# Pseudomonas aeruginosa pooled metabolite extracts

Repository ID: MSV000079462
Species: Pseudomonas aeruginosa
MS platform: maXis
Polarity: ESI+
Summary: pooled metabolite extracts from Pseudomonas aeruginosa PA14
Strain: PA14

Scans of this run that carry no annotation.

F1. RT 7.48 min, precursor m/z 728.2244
strong (>30%): 178.0722 295.0939 323.0884
medium (5-30%): 297.1086 259.0920 214.0707 341.0990 241.0818 343.1144 340.1152 325.1035 388.1343 296.0955 148.0605 168.0652 370.1245 179.0752 277.1029 452.1311 196.0601
weak (<5%): 324.0930

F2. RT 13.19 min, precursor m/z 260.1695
strong (>30%): 175.0622 258.1486 198.0912

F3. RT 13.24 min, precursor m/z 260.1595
strong (>30%): 175.0626 258.1487

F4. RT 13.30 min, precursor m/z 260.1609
strong (>30%): 260.1648
medium (5-30%): 175.0626
weak (<5%): 258.1492

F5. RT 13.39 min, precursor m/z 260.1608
strong (>30%): 175.0631
medium (5-30%): 159.0677

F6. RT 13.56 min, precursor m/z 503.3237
strong (>30%): 244.1697 260.1647
medium (5-30%): 245.1728 261.1681

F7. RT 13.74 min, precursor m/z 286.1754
strong (>30%): 175.0629 186.0554

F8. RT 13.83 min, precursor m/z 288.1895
strong (>30%): 286.1809
medium (5-30%): 175.0630

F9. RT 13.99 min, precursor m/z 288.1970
strong (>30%): 288.1954
medium (5-30%): 286.1793 270.1855 175.0619

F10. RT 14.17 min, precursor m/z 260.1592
strong (>30%): 175.0625 258.1848

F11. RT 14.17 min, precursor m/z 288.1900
strong (>30%): 286.1796
medium (5-30%): 175.0617

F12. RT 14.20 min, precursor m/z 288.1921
strong (>30%): 288.1962
medium (5-30%): 286.1803 175.0626
